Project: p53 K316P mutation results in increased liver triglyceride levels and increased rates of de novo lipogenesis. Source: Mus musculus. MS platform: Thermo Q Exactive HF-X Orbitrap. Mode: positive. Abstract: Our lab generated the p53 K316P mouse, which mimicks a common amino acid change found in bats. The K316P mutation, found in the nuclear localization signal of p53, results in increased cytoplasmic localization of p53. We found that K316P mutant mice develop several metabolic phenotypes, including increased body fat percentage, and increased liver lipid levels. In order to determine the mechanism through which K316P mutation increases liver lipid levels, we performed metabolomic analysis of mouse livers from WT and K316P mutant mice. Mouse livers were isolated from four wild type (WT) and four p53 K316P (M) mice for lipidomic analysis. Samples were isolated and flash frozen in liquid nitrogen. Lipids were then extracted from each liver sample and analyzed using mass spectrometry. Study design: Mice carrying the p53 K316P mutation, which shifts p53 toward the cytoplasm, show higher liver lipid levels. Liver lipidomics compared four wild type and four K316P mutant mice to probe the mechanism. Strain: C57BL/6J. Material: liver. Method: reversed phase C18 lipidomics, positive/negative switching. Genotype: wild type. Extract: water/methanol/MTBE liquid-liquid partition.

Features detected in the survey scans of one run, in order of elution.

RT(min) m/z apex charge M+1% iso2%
14.62 804.7803 7.7e6 - - -
14.62 990.8510 4.9e6 1 50 -
14.62 945.7809 3.1e6 - - -
14.64 787.7549 2.3e7 - - -
14.64 894.8634 1.1e7 - - -
14.64 341.3053 8.5e6 - - -
14.64 677.5507 6.3e6 - - -
14.64 967.8515 5.9e6 - - -
14.64 269.2264 5.4e6 - - -
14.64 279.0935 3.5e6 - - -
14.67 1722.4695 2.7e7 1 99 79
14.67 752.7481 1.2e7 - - -
14.67 1792.5581 1.2e7 - - -
14.67 1786.5892 8.8e6 - - -
14.69 1787.6041 1.9e7 1 135 -
14.69 340.2926 3.8e6 - - -
14.71 833.7580 8.6e6 1 49 -
14.71 265.2526 7.2e6 - - -
14.74 1683.5389 1.8e7 1 132 84
14.74 867.7791 1.3e7 1 51 -
14.74 1815.6216 5.5e6 - - -
14.76 960.8940 2.9e7 1 63 -
14.76 920.8611 1.3e7 1 53 -
14.76 1790.6106 9.4e6 - - -
14.76 1688.4941 7.0e6 1 121 -
14.76 841.7642 6.9e6 - - -
14.76 893.7966 6.4e6 - - -
14.78 947.8821 2.3e7 - - -
14.78 1740.5214 2.2e7 1 124 95
14.78 1766.5390 2.0e7 1 113 69
14.78 1714.5127 1.8e7 1 102 63
14.78 884.8112 1.6e7 - - -
14.78 829.7264 1.5e7 1 48 -
14.78 871.7162 1.0e7 1 53 -
14.78 1660.5001 6.3e6 1 146 -
14.78 611.5397 6.2e6 - - -
14.78 574.4918 5.5e6 - - -
14.78 337.2738 2.8e6 - - -
14.80 923.7460 2.7e7 1 71 -
14.80 972.8975 2.3e7 1 61 -
14.80 986.9097 1.9e7 1 68 -
14.80 949.7619 1.7e7 - - -
14.80 1793.5599 1.5e7 - - -
14.80 983.8072 1.2e7 1 64 -
14.80 681.5814 9.6e6 1 48 -
14.80 998.9106 8.5e6 1 78 -
14.80 1012.9270 8.0e6 - - -
14.80 1030.8780 7.8e6 1 75 -
14.80 1818.5739 5.7e6 1 96 59
14.80 585.5241 4.3e6 - - -
14.80 919.7681 2.6e6 - - -
14.83 1795.4809 2.1e7 1 156 -
14.83 957.7907 2.0e7 1 64 -
14.83 679.5668 9.0e6 1 58 -
14.83 946.7873 7.6e6 - - -
14.83 858.7946 7.4e6 - - -
14.83 931.7735 6.7e6 - - -
14.83 626.5224 5.9e6 - - -
14.83 749.7370 5.7e6 - - -
14.83 1150.9950 4.6e6 1 87 -
14.83 624.5071 3.6e6 - - -
14.85 649.5189 4.5e6 - - -
14.85 1124.9798 4.0e6 - - -
14.85 1025.9311 3.6e6 - - -
14.85 1039.9483 3.3e6 - - -
14.85 1765.5264 2.8e6 - - -
14.85 1450.9855 2.6e6 - - -
14.85 1749.5809 1.7e6 - - -
14.87 587.5403 2.7e7 1 38 -
14.87 905.7578 1.7e7 1 59 -
14.87 865.7625 1.2e7 1 56 -
14.87 643.5668 8.4e6 1 60 -
14.87 911.7472 7.9e6 1 76 47
14.87 947.7992 7.6e6 - - -
14.87 563.5041 7.2e6 - - -
14.87 1754.5419 6.3e6 1 94 -
14.87 843.7807 5.6e6 1 56 -
14.87 1728.5263 4.2e6 - - -
14.87 1780.5587 4.0e6 1 127 -
14.87 707.5970 3.6e6 - - -
14.87 990.8557 3.4e6 - - -
14.87 1185.8450 2.9e6 - - -
14.87 535.5092 2.9e6 - - -
14.87 944.7711 2.7e6 - - -
14.87 1806.5761 2.6e6 1 101 -
14.87 796.7406 2.6e6 - - -
14.89 563.5402 3.2e7 1 39 -
14.89 870.7571 2.2e7 1 43 -
14.89 561.5246 2.2e7 1 46 -
14.89 860.8108 2.2e7 1 66 -
14.89 869.7569 1.9e7 - - -
14.89 589.5199 1.4e7 1 43 -
14.89 834.7922 1.2e7 1 43 -
14.89 963.8395 1.2e7 1 74 -
14.89 1735.5202 1.2e7 1 129 -
14.89 968.8646 1.1e7 1 71 -
14.89 645.5822 9.6e6 1 53 -
14.89 937.7627 6.4e6 1 68 -
14.89 1734.5183 5.7e6 - - -
14.89 615.5355 5.7e6 1 58 -
14.89 847.7594 5.4e6 - - -
14.89 537.4893 4.9e6 - - -
14.89 893.6999 3.0e6 - - -
14.89 1798.2265 2.5e6 - - -
14.89 811.6063 1.8e6 - - -
14.91 537.5239 2.0e7 1 38 -
14.91 985.8192 1.6e7 1 73 -
14.91 589.5554 1.5e7 1 37 -
14.91 910.8264 1.4e7 - - -
14.91 896.8789 1.3e7 1 71 -
14.91 903.7431 1.0e7 - - -
14.91 948.8036 9.9e6 - - -
14.91 975.7773 9.3e6 1 64 -
14.91 1126.9964 9.2e6 1 73 -
14.91 839.7464 8.6e6 1 52 -
14.91 966.8487 8.0e6 - - -
14.91 1501.4172 8.0e6 1 106 68
14.91 822.7531 5.9e6 - - -
14.91 1011.8355 5.1e6 1 60 -
14.91 843.7412 4.8e6 1 83 41
14.91 597.4885 4.5e6 1 53 -
14.91 901.7285 4.5e6 - - -
14.91 1001.7906 4.2e6 - - -
14.91 1177.0097 3.8e6 - - -
14.91 1451.9946 3.2e6 1 86 -
14.91 760.5842 2.8e6 - - -
14.91 875.7102 2.5e6 - - -
14.91 914.8895 2.4e6 - - -
14.91 587.5038 2.1e6 - - -
14.94 877.7271 1.6e7 - - -
14.94 368.4255 1.1e7 - - -
14.94 887.8295 9.5e6 - - -
14.94 853.7297 7.9e6 1 64 -
14.94 888.8738 7.4e6 - - -
14.94 243.2878 7.3e6 - - -
14.94 915.7774 6.6e6 - - -
14.94 992.8624 5.5e6 1 62 -
14.94 889.7624 5.3e6 - - -
14.94 652.5377 5.0e6 - - -
14.94 1024.9268 4.7e6 - - -
14.94 941.7936 4.4e6 - - -
14.94 1100.9803 3.2e6 - - -
14.94 996.8958 2.7e6 - - -
14.94 768.7087 2.0e6 - - -
14.94 365.1057 1.7e6 - - -
14.96 806.7955 1.5e7 1 54 -
14.96 1868.5049 1.4e7 1 183 -
14.96 811.7530 1.2e7 1 59 -
14.96 846.7554 8.5e6 - - -
14.96 663.4542 4.9e6 1 56 -
14.96 496.4447 3.7e6 - - -
14.96 637.5561 3.1e6 - - -
14.96 269.2266 2.4e6 - - -
14.98 780.7813 2.9e7 1 61 -
14.98 785.7353 2.1e7 1 53 17
14.98 639.5716 7.7e6 - - -
14.98 1026.9422 5.1e6 1 64 -
14.98 677.5513 1.9e6 - - -
15.00 912.8432 2.0e7 - - -
15.00 1293.2182 1.9e7 1 114 -
15.00 895.8120 1.3e7 1 59 23
15.00 685.6128 1.3e7 1 44 -
15.00 613.5553 1.1e7 1 55 -
15.00 683.5980 5.4e6 1 49 -
15.00 1848.6227 4.2e6 1 118 -
15.00 282.2793 2.3e6 - - -
15.03 951.7776 2.5e7 1 66 24
15.03 913.8239 2.4e7 - - -
15.03 1796.5903 2.3e7 1 121 76
15.03 887.8063 2.1e7 - - -
15.03 1791.6324 2.0e7 1 126 69
15.03 1000.9281 1.7e7 1 62 -
15.03 1809.5413 1.3e7 1 118 110
15.03 1822.6048 1.2e7 1 145 104
15.03 1818.6534 1.0e7 1 75 -
15.03 869.7929 1.0e7 1 57 -
15.03 1808.5381 5.9e6 - - -
15.03 1817.6503 5.7e6 - - -
15.03 1843.6644 3.6e6 1 172 -
15.03 794.7237 1.9e6 - - -
15.05 948.8950 2.7e7 1 65 23
15.05 1770.5723 2.5e7 1 133 79
15.05 899.7461 2.5e7 1 64 26
15.05 1765.6201 1.9e7 1 134 84
15.05 962.9100 1.9e7 1 74 -
15.05 1744.5577 1.8e7 1 121 76
15.05 1739.6050 1.5e7 1 99 -
15.05 1014.9431 1.4e7 1 68 -
15.05 921.8275 5.3e6 1 80 -
15.05 630.6186 3.1e6 - - -
15.05 388.3941 2.0e6 - - -
15.07 988.9273 2.6e7 1 72 27
15.07 660.6008 2.2e7 - - -
15.07 939.8420 1.4e7 - - -
15.07 1718.5430 1.0e7 1 79 -
15.07 938.8586 9.7e6 - - -
15.07 922.8758 8.1e6 1 73 -
15.07 936.8911 7.7e6 1 56 -
15.09 977.7912 8.5e6 1 51 -
15.09 1153.0109 8.2e6 1 83 -
15.09 1942.5279 7.9e6 1 160 -
15.09 873.7304 6.4e6 - - -
15.09 964.8745 4.1e6 - - -
15.09 1011.8377 4.1e6 - - -
15.09 1179.0279 4.0e6 1 105 -
15.09 943.8079 3.3e6 1 84 -
15.09 1040.9608 3.3e6 1 87 -
15.12 879.7442 2.3e7 - - -
15.12 886.8247 1.4e7 - - -
15.12 917.7943 7.9e6 1 66 -
15.12 892.7822 6.1e6 - - -
15.12 604.5999 5.0e6 - - -
15.12 994.8781 4.4e6 1 58 -
15.12 865.7623 2.9e6 - - -
15.12 340.3941 2.8e6 - - -
15.12 919.7163 2.0e6 - - -
15.12 810.7542 1.7e6 - - -
15.12 663.3364 1.4e6 - - -
15.14 645.5825 1.6e7 1 43 -
15.14 1032.8975 1.4e7 1 79 -
15.14 987.8357 1.0e7 - - -
15.14 383.3675 1.0e7 1 35 -
15.14 1883.5605 8.2e6 1 137 -
15.14 985.8216 8.1e6 - - -
15.14 1326.1274 4.6e6 1 76 -
15.14 1882.5582 4.0e6 - - -
15.14 369.4289 3.6e6 - - -
15.14 707.5978 3.4e6 - - -
15.14 1003.8092 2.8e6 - - -
15.14 649.5191 2.4e6 - - -
15.14 1506.2114 2.2e6 - - -
15.14 827.7132 1.8e6 - - -
15.14 598.4915 1.7e6 - - -
15.16 949.8168 9.3e6 - - -
15.16 845.7965 8.5e6 1 48 -
15.16 1133.9674 5.9e6 1 63 32
15.16 895.7156 4.1e6 - - -
15.16 777.7704 4.1e6 - - -
15.16 831.7443 3.8e6 - - -
15.16 901.7257 3.4e6 1 78 -
15.16 975.8340 3.4e6 - - -
15.16 1159.9817 3.0e6 1 64 -
15.16 671.5994 2.9e6 - - -
15.16 652.5386 2.4e6 - - -
15.16 990.8866 2.2e6 - - -
15.16 768.7082 2.1e6 - - -
15.16 745.6321 2.0e6 - - -
15.16 761.5865 1.4e6 - - -
15.19 862.8239 3.3e7 1 68 22
15.19 841.7629 2.8e7 1 56 15
15.19 867.7786 2.4e7 1 60 -
15.19 1129.0118 2.2e7 1 77 35
15.19 923.7993 1.8e7 - - -
15.19 888.8409 1.6e7 1 61 15
15.19 1102.9962 1.3e7 1 89 30
15.19 1155.0273 1.2e7 1 78 -
15.19 819.7806 8.7e6 1 58 -
15.19 647.5982 8.5e6 1 43 14
15.19 740.6768 7.9e6 - - -
15.19 617.5513 7.5e6 1 47 -
15.19 893.7933 7.2e6 1 63 -
15.19 829.7289 5.8e6 1 63 -
15.19 1107.9515 3.4e6 1 61 -
15.19 939.7790 3.3e6 1 58 -
15.19 991.8769 2.7e6 - - -
15.19 875.7107 1.6e6 - - -
15.19 1087.7998 1.5e6 - - -
15.19 407.3680 1.4e6 - - -
15.21 593.5514 2.4e7 1 43 -
15.21 591.5707 2.0e7 1 45 -
15.21 561.5250 5.1e6 - - -
15.21 1013.8513 3.9e6 1 74 -
15.21 871.8090 3.4e6 - - -
15.21 768.5549 3.1e6 - - -
15.21 893.7018 2.9e6 1 64 -
15.21 682.5858 2.6e6 - - -
15.21 811.6053 2.6e6 - - -
15.21 1051.0188 2.1e6 1 96 -
15.21 796.7394 2.1e6 - - -
15.21 1076.9783 1.8e6 - - -
15.21 1029.8253 1.3e6 - - -
15.21 917.6989 1.3e6 - - -
15.23 565.5550 3.2e7 1 41 10
15.23 866.8178 2.2e7 1 57 18
15.23 970.8802 2.2e7 1 67 -
15.23 621.5818 1.0e7 1 48 -
15.23 898.8946 9.4e6 1 62 -
15.23 988.8389 7.1e6 - - -
15.23 617.5870 7.0e6 1 43 -
15.23 815.7475 5.8e6 - - -
15.23 810.7920 5.4e6 - - -
15.23 782.5700 4.4e6 - - -
15.23 673.6150 4.2e6 1 48 -
15.23 806.5705 3.2e6 - - -
15.23 1449.9817 3.0e6 - - -
15.23 820.7403 2.4e6 - - -
15.23 566.5241 2.2e6 - - -
15.23 1004.8129 2.2e6 - - -
15.23 709.6141 2.2e6 - - -
15.23 834.6023 1.8e6 - - -
15.23 1701.2552 1.3e6 - - -
15.25 655.5665 2.0e7 1 49 -
15.25 913.8441 8.8e6 - - -
15.25 1957.5783 4.7e6 1 131 -
15.25 787.6049 2.8e6 1 69 -
15.25 1020.8962 2.1e6 1 75 -
15.25 521.4572 1.4e6 - - -
15.25 269.2265 1.3e6 - - -
15.28 615.5714 5.6e6 1 55 -
15.28 1181.0435 5.5e6 1 82 -
15.28 1058.9998 3.8e6 1 84 -
15.28 904.7476 3.5e6 - - -
15.28 944.8151 1.7e6 - - -
15.28 1207.0569 1.6e6 1 116 -
15.30 685.6132 3.2e7 1 52 -
15.30 791.7857 1.7e7 1 64 -
15.30 1005.8230 4.5e6 - - -
15.30 808.8112 3.8e6 - - -
15.30 1054.9731 3.5e6 - - -
15.30 813.7684 3.4e6 - - -
15.30 1068.9893 3.0e6 1 78 -
15.32 940.8734 1.3e7 1 72 -
15.32 641.5872 1.0e7 1 41 -
15.32 1042.9744 9.1e6 1 69 31
15.32 923.8439 7.4e6 1 64 -
15.32 945.8206 5.3e6 1 55 -
15.32 996.8944 4.0e6 1 73 -
15.32 711.6301 2.0e6 - - -
15.32 862.7846 1.5e6 - - -
15.32 712.6451 1.2e6 - - -
15.34 953.7938 2.2e7 1 66 26
15.34 914.8551 2.1e7 1 59 -
15.34 1016.9588 1.7e7 1 68 28
15.34 1002.9431 1.5e7 1 70 22
15.34 979.8092 1.4e7 1 59 28
15.34 897.8281 1.3e7 1 52 -
15.34 919.8085 8.8e6 1 49 -
15.34 1028.9582 8.1e6 1 59 -
15.34 1826.6351 4.8e6 1 118 87
15.34 613.5553 4.0e6 1 45 -
15.34 1852.6485 3.7e6 1 116 66
15.34 949.8963 2.2e6 - - -
15.34 1202.8621 2.0e6 1 62 -
15.34 1060.9285 2.0e6 - - -
15.34 1022.9112 2.0e6 1 67 -
15.34 551.6325 1.7e6 - - -
15.34 1467.0086 1.2e6 - - -
15.34 429.3194 1.1e6 - - -
15.37 927.7775 2.2e7 1 63 27
15.37 976.9265 1.8e7 1 68 23
15.37 990.9425 1.8e7 1 69 27
15.37 966.8900 4.5e6 - - -
15.37 1800.6207 3.8e6 1 135 -
15.37 949.8580 2.6e6 - - -
15.37 742.6834 1.3e6 - - -
15.37 619.3095 1.2e6 - - -
15.37 467.4100 1.2e6 - - -
15.39 687.6287 3.1e7 1 41 -
15.39 885.7886 3.0e7 1 67 21
15.39 989.8508 1.7e7 1 79 27
15.39 967.8721 6.9e6 - - -
15.39 964.9248 5.7e6 1 58 -
15.39 1411.2185 5.6e6 1 100 52
15.39 950.9111 5.0e6 1 66 -
15.39 1184.8417 4.4e6 - - -
15.39 1006.8291 3.3e6 - - -
15.39 1055.9800 2.3e6 - - -
15.39 764.5242 1.9e6 - - -
15.39 551.5406 1.6e6 - - -
15.39 1804.5138 1.5e6 - - -
15.39 617.5145 1.3e6 - - -
15.39 750.5583 1.2e6 - - -
15.39 1186.8480 1.1e6 - - -
15.41 369.3519 1.6e7 1 30 -
15.41 1034.9116 1.2e7 1 76 -
15.41 550.6292 3.6e6 - - -
15.41 632.6340 3.4e6 - - -
15.41 667.6031 2.5e6 - - -
15.41 806.7958 2.2e6 1 59 -
15.41 944.7723 1.6e6 1 69 -
15.41 1061.9320 1.6e6 - - -
15.41 1804.0153 1.5e6 - - -
15.41 533.5299 1.5e6 - - -
15.41 868.7407 1.4e6 - - -
15.43 1157.0432 1.2e7 1 79 -
15.43 1135.9833 4.5e6 1 68 27
15.43 741.6805 4.2e6 - - -
15.43 862.8248 4.1e6 - - -
15.43 858.8277 3.9e6 1 53 -
15.43 1161.9990 2.6e6 1 75 -
15.43 863.7864 1.5e6 1 84 -
15.43 1201.1073 1.4e6 - - -
15.43 1215.1225 1.2e6 - - -
15.46 1131.0279 2.0e7 1 78 36
15.46 1105.0119 1.4e7 1 85 32
15.46 495.4413 9.4e6 - - -
15.46 831.7443 6.8e6 1 56 -
15.46 832.8128 5.3e6 1 60 -
15.46 1006.9752 4.8e6 1 63 -
15.46 1032.9905 4.5e6 1 74 -
